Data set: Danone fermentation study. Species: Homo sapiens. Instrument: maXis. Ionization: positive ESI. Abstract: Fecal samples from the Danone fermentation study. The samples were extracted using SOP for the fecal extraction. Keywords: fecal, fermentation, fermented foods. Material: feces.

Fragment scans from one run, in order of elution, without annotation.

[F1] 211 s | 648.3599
strong (>30%): 337.104
medium (5-30%): 338.108 645.895 648.360

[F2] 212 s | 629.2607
strong (>30%): 151.038 313.091
medium (5-30%): 89.060 107.051 152.040 161.092 177.110 317.175 626.343 626.855

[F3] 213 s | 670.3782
strong (>30%): 670.373
medium (5-30%): 149.059 157.100 163.076 177.107 269.016 659.382 667.367 667.904 668.401

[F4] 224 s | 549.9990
strong (>30%): 337.102
medium (5-30%): 133.086 177.113 221.137 233.081 338.108
weak (<5%): 166.090 337.020

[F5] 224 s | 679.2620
strong (>30%): 337.103 365.135
medium (5-30%): 338.104 363.181 366.139 367.141

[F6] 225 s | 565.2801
strong (>30%): 337.105
medium (5-30%): 89.059 124.081 133.089 146.093 251.158 338.110
weak (<5%): 244.189 249.158 273.105

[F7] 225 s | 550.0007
strong (>30%): 337.104
medium (5-30%): 233.079 337.050 338.107 339.112
weak (<5%): 251.163

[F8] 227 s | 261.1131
strong (>30%): 107.084 125.002 151.079 214.055 224.050 228.023 242.841 243.885 249.050 253.140

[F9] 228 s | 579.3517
strong (>30%): 337.105 338.110
medium (5-30%): 111.080 261.108 262.109 272.062 339.113 365.133 366.143 579.358

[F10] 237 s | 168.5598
strong (>30%): 105.032
medium (5-30%): 86.993 133.015 151.036 157.051 162.101 166.058
weak (<5%): 95.049 105.071

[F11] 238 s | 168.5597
strong (>30%): 105.032 157.054 166.057
medium (5-30%): 95.047 106.045 112.990 148.988 167.024
weak (<5%): 130.974 136.056

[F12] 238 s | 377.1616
strong (>30%): 258.101
medium (5-30%): 179.000 197.013 215.023 259.103 295.083
weak (<5%): 313.096

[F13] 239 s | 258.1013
strong (>30%): 215.022 258.102
medium (5-30%): 105.033 160.991 163.073 164.078 179.000 197.012 197.084 206.087

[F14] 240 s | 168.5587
strong (>30%): 105.033 157.052 166.058
medium (5-30%): 89.064 106.038 125.985 126.058 131.002 149.008 158.044

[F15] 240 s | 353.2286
strong (>30%): 353.230
medium (5-30%): 291.112 342.126 351.214
weak (<5%): 130.075 215.024 233.087 295.080 315.215 336.127

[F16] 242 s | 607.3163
strong (>30%): 365.134 366.143 369.193 387.203 607.317
medium (5-30%): 229.075 247.087 261.109 269.105 388.205

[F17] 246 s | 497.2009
strong (>30%): 261.110 497.200
medium (5-30%): 117.070 129.865 175.113 262.111 317.133 378.159 437.180 495.169

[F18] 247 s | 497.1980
strong (>30%): 261.109 497.201
medium (5-30%): 131.087 150.066 175.113 259.094 262.111 437.176 495.216
weak (<5%): 378.158

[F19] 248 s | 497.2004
strong (>30%): 259.094 261.110 497.198
medium (5-30%): 131.083 260.097 262.072 317.135 344.127 377.158 437.180

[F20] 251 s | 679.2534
strong (>30%): 337.103 365.136
medium (5-30%): 366.142
weak (<5%): 339.109 416.934

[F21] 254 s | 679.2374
strong (>30%): 337.104 365.136
medium (5-30%): 338.105 365.086 366.142 367.146
weak (<5%): 358.893

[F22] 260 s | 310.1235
strong (>30%): 100.020 116.016 118.031 166.957 254.058 293.214 310.124
medium (5-30%): 167.957 184.967 223.022

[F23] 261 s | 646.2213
strong (>30%): 332.105 337.103
medium (5-30%): 92.071 140.015 149.058 201.133 203.129 333.116 334.097 489.686

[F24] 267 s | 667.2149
strong (>30%): 337.104 353.099
medium (5-30%): 338.107 354.102

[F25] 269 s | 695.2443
strong (>30%): 353.098 365.136
medium (5-30%): 164.989 337.100 354.108 355.098 366.136 377.653 435.077 693.316

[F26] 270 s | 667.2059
strong (>30%): 337.105 353.096
medium (5-30%): 338.109 354.105
weak (<5%): 455.227

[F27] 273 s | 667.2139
strong (>30%): 337.104 353.099
medium (5-30%): 335.187 335.217 338.106 339.110 354.103

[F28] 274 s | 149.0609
strong (>30%): 149.059
medium (5-30%): 105.032
weak (<5%): 77.039 96.052 121.035

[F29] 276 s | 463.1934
strong (>30%): 463.194
medium (5-30%): 222.035 259.205 270.099 282.193 295.024 309.085 346.038 443.265 461.264

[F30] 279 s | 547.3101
strong (>30%): 337.102
medium (5-30%): 233.080 338.101 355.221 360.209 387.232 495.006 527.511 529.302 545.353

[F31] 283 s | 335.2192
strong (>30%): 335.216
medium (5-30%): 147.023 149.060 150.062 269.133 333.157 333.195
weak (<5%): 147.096 157.088 195.028

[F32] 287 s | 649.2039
strong (>30%): 337.104
medium (5-30%): 335.089 338.109

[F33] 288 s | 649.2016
strong (>30%): 337.104
medium (5-30%): 335.090 338.109

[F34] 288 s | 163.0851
strong (>30%): 105.034
medium (5-30%): 84.959

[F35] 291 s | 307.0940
strong (>30%): 307.096
medium (5-30%): 125.096 199.105 305.161
weak (<5%): 79.053 243.092 247.112 258.059 259.154 305.090

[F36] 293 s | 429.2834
strong (>30%): 429.285
medium (5-30%): 81.073 149.060 217.077 297.214 395.266 411.324 419.147 427.103 427.251

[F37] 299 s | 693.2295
strong (>30%): 337.103
medium (5-30%): 149.053 255.167 338.107 353.075 365.138 379.113 380.120 381.133 458.174

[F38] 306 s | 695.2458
strong (>30%): 381.132
medium (5-30%): 337.106 382.129
weak (<5%): 337.070 381.069 383.145

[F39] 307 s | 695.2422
strong (>30%): 381.130 382.135
medium (5-30%): 337.103 338.116 383.139

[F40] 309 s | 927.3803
strong (>30%): 923.005 927.385
medium (5-30%): 567.253 678.974 790.994 807.347 867.352 924.020
weak (<5%): 868.359 868.391

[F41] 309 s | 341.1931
strong (>30%): 105.032 163.075 339.107 341.193
medium (5-30%): 95.085 121.030 217.071 248.099 248.913 261.197

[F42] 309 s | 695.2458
strong (>30%): 381.130
medium (5-30%): 337.102 338.111 382.132
weak (<5%): 341.194 383.145

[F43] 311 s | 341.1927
strong (>30%): 163.075 341.196
medium (5-30%): 105.034 149.059 285.137 288.173 339.111 339.173
weak (<5%): 156.075 318.903

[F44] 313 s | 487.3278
strong (>30%): 487.323
medium (5-30%): 321.002 348.151 355.922 379.724 396.456 400.375 409.133 424.198 455.684

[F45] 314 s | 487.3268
strong (>30%): 487.323
medium (5-30%): 154.940 167.117 249.158 252.871 268.136 357.271 369.185 401.347 485.306

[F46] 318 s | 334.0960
strong (>30%): 149.059
medium (5-30%): 105.033 150.063 334.097
weak (<5%): 197.012 215.021

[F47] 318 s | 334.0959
strong (>30%): 149.059 334.096
medium (5-30%): 105.033 150.063

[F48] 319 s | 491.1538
strong (>30%): 334.096
medium (5-30%): 105.033 149.059 197.013 215.022 335.100 475.105
weak (<5%): 371.081

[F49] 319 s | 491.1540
strong (>30%): 334.096
medium (5-30%): 105.033 149.059 197.012 335.100 475.107
weak (<5%): 215.023

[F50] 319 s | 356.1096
strong (>30%): 149.058
medium (5-30%): 105.034 179.004 215.025 311.083 356.110

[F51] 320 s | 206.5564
strong (>30%): 105.033
medium (5-30%): 77.038 106.041 148.086 160.982 165.117 179.000 195.045 197.012 204.051

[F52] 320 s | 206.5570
strong (>30%): 105.033 195.049
medium (5-30%): 77.037 106.037 150.982 165.112 166.097 179.002 197.014 204.055

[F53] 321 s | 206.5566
strong (>30%): 105.033 197.011
medium (5-30%): 95.048 106.038 150.986 165.113 178.999 195.050 197.045 204.056

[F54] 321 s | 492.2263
strong (>30%): 334.096
medium (5-30%): 105.033 149.059 179.001 197.011 215.022 335.099 475.107
weak (<5%): 371.079

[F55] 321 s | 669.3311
strong (>30%): 353.077 355.219 373.224 669.327
medium (5-30%): 337.107 338.104 354.083 355.073 374.222 391.242

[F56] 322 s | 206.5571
strong (>30%): 105.033 195.050
medium (5-30%): 124.083 160.992 165.116 179.004 180.003 196.051 204.053
weak (<5%): 148.088

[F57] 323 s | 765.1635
strong (>30%): 451.046 469.057
medium (5-30%): 149.060 224.987 242.998 337.098 347.020 374.225 449.002 452.051

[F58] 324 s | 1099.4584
strong (>30%): 1099.456
medium (5-30%): 537.289 739.326 799.351 859.373 919.409 979.410 980.424 1039.433 1040.427

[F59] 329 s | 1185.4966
strong (>30%): 1185.496
medium (5-30%): 444.256 945.420 1005.434 1065.445 1066.466 1125.469 1126.480
weak (<5%): 443.252 826.382

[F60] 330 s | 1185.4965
strong (>30%): 1185.499
medium (5-30%): 563.293 945.410 1005.433 1006.433 1065.466 1066.466 1067.472 1125.480 1126.485

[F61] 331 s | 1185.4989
strong (>30%): 1185.497
medium (5-30%): 337.113 443.256 645.307 885.389 1005.427 1065.450 1125.470 1126.482
weak (<5%): 245.130

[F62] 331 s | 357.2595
strong (>30%): 357.262
medium (5-30%): 90.981 105.030 163.077 169.051 188.091 214.055 244.067 351.978 355.283

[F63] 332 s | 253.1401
strong (>30%): 253.142
medium (5-30%): 106.046 113.026 115.077 123.120 165.132 220.177 244.153 245.096 251.145

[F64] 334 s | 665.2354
strong (>30%): 337.104 351.120
medium (5-30%): 338.107 352.124

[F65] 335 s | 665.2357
strong (>30%): 337.104 351.120
medium (5-30%): 338.106 352.121

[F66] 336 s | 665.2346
strong (>30%): 337.104 351.120
medium (5-30%): 338.107 352.123

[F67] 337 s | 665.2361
strong (>30%): 337.105 351.120
medium (5-30%): 338.107 352.123

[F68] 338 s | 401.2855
strong (>30%): 401.289
weak (<5%): 105.035 130.061 149.049 149.095 215.060 271.064 345.138 398.342 399.300

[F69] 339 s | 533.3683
strong (>30%): 149.060 307.117 533.361
medium (5-30%): 150.062 193.086 308.129 351.138 387.160 531.347 531.372

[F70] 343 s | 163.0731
strong (>30%): 105.033 163.075
medium (5-30%): 79.047

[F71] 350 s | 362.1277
strong (>30%): 105.033 163.075
medium (5-30%): 164.079 362.129

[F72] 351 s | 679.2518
strong (>30%): 337.104 365.135
medium (5-30%): 338.107 366.139

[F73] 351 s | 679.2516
strong (>30%): 337.104 365.136
medium (5-30%): 338.108 366.138

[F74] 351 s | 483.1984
strong (>30%): 483.199
medium (5-30%): 163.080 273.108 311.262 313.277 339.295 365.149 445.102 462.302 480.199

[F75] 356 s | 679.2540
strong (>30%): 337.104 365.136
medium (5-30%): 338.106 366.140

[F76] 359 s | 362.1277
strong (>30%): 163.075
medium (5-30%): 105.033 164.078 362.128
weak (<5%): 301.109

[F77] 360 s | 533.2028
strong (>30%): 362.128
medium (5-30%): 105.033 163.075 363.131 399.113 503.138 504.144
weak (<5%): 197.012 215.022 301.109

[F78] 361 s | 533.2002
strong (>30%): 362.128
medium (5-30%): 105.033 163.075 301.110 363.130 399.111 503.138 504.141 521.147
weak (<5%): 197.012

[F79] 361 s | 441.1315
strong (>30%): 163.075
medium (5-30%): 101.071 105.032 164.077

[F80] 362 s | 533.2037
strong (>30%): 362.128
medium (5-30%): 105.034 163.075 215.022 363.132 399.112 503.137 504.138 521.148
weak (<5%): 197.011

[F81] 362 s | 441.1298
strong (>30%): 163.076
medium (5-30%): 101.070 105.033 164.079

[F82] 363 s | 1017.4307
strong (>30%): 365.136 675.287 676.294 1014.116
medium (5-30%): 375.047 497.084 553.250 677.305 1013.607 1014.601

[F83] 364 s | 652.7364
strong (>30%): 89.059 133.085 177.113 221.138 652.734
medium (5-30%): 146.092 337.106 451.229 646.730 650.749

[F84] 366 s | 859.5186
strong (>30%): 857.539 859.517
medium (5-30%): 89.059 857.039
weak (<5%): 133.084 166.091 247.209 265.169 816.465 855.567

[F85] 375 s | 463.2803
strong (>30%): 463.281
medium (5-30%): 85.100 89.058 121.065 133.087 460.274 460.784 461.276
weak (<5%): 177.118 233.074

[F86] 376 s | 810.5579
strong (>30%): 810.559
medium (5-30%): 85.102 89.060 247.205 248.217 291.230 729.397 793.526 807.525 809.013

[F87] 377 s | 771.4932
strong (>30%): 771.486
weak (<5%): 89.057 177.113 685.375 686.390 767.546 768.464 768.974 769.485 769.978

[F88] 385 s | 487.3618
strong (>30%): 487.360
medium (5-30%): 485.344
weak (<5%): 89.061 113.135 133.086 175.120 188.099 359.210 395.225 485.288

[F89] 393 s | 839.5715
strong (>30%): 839.571
weak (<5%): 89.059 133.085 501.259 835.620 836.620 837.618

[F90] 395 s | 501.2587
strong (>30%): 501.258
medium (5-30%): 215.044 445.197 498.322
weak (<5%): 371.124 399.199 401.205 415.189 427.182 499.365

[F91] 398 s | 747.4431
strong (>30%): 445.233
medium (5-30%): 389.171 446.237
weak (<5%): 315.095

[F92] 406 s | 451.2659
strong (>30%): 451.267
medium (5-30%): 395.206
weak (<5%): 155.007 189.167 205.092 365.436 377.218 396.202 435.370 436.289

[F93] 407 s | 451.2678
strong (>30%): 451.266
weak (<5%): 148.119 172.953 189.171 210.118 351.200 395.206 431.250 434.342 448.275

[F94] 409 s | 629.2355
strong (>30%): 629.233
medium (5-30%): 177.105 189.127 205.154 261.119 262.111 315.201 325.196 338.106 409.126

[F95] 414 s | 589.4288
strong (>30%): 589.429
weak (<5%): 241.160 310.317 405.294 430.343 493.282 513.503 586.467 587.409 587.459

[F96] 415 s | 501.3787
strong (>30%): 501.375
medium (5-30%): 499.374
weak (<5%): 115.073 133.085 153.094 210.119 232.137 441.322 457.250 499.076

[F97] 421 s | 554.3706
strong (>30%): 554.375
medium (5-30%): 87.042 117.084 178.121 183.105 244.164 314.208 331.229 474.063 552.377

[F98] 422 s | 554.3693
strong (>30%): 554.370
medium (5-30%): 117.087 186.128 551.284 551.368
weak (<5%): 99.117 157.108 337.112 523.270 552.390

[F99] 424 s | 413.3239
strong (>30%): 413.324
medium (5-30%): 411.361
weak (<5%): 81.069 135.120 149.055 175.135 185.129 275.272 395.367 411.310

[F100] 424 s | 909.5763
strong (>30%): 909.573
medium (5-30%): 125.000 133.095 459.317 612.433 863.568 905.631 906.498 907.564 907.627

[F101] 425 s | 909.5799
strong (>30%): 909.574
medium (5-30%): 87.043 311.157 365.135 863.578 905.506 905.615 906.560 907.544 907.578

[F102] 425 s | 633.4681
strong (>30%): 337.102 616.453 631.378 631.419
medium (5-30%): 215.139 325.205 438.410 441.060 613.491 631.332

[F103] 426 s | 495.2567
strong (>30%): 495.261
medium (5-30%): 98.921 133.089 229.045 283.180 352.221 439.190 479.359 479.396 493.344

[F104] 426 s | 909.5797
strong (>30%): 909.577
medium (5-30%): 102.897 269.109 597.297 863.564 905.550 905.625 906.491 906.629 907.549

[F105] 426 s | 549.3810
strong (>30%): 546.405 547.404 549.373
medium (5-30%): 81.070 165.126 213.241 233.085 421.240 497.436 547.328

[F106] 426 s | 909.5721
strong (>30%): 909.580
medium (5-30%): 300.301 863.571 905.489 906.476 906.569 907.471 907.552 907.602
weak (<5%): 87.040

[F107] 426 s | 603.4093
strong (>30%): 603.406
medium (5-30%): 163.072 215.138 348.933 506.253 601.204 601.369 601.413 601.453
weak (<5%): 568.861

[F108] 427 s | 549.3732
strong (>30%): 546.407 549.376
medium (5-30%): 151.148 186.119 207.131 233.092 337.113 337.187 338.107 547.404

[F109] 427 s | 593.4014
strong (>30%): 411.363 412.362 590.438 593.400
medium (5-30%): 393.352 429.368 573.419 590.390 591.393 591.420

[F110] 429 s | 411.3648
strong (>30%): 411.363
medium (5-30%): 85.094 89.061 141.066 149.060 157.099 164.146 185.129 253.191 393.349

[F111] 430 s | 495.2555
strong (>30%): 495.259
medium (5-30%): 89.059 101.063 133.086 283.173 439.214 479.400 493.330
weak (<5%): 251.047 363.167

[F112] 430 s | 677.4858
strong (>30%): 337.106 365.136 677.478
medium (5-30%): 338.111 366.136
weak (<5%): 163.074 367.143 674.410 675.032

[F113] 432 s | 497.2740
strong (>30%): 497.272
medium (5-30%): 385.149 441.211 495.261 495.324
weak (<5%): 283.177 365.195 393.192 442.210 494.575

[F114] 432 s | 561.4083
strong (>30%): 117.090 559.381
medium (5-30%): 115.076 137.110 146.099 146.116 175.128 204.155 233.172 443.224

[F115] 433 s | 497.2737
strong (>30%): 497.273
medium (5-30%): 385.152 441.213 495.258 495.332
weak (<5%): 123.114 365.192 393.183 442.221 494.563

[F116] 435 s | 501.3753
strong (>30%): 501.377
medium (5-30%): 498.283 499.376
weak (<5%): 89.062 203.125 223.026 227.128 442.213 498.380 499.318

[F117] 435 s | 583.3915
strong (>30%): 583.394
medium (5-30%): 117.094 157.102 175.131 186.123 273.187 524.636 581.019
weak (<5%): 215.141 578.696

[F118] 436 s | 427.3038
strong (>30%): 427.304
medium (5-30%): 111.115
weak (<5%): 117.089 153.137 166.092 188.153 255.159 289.235 361.432 365.216
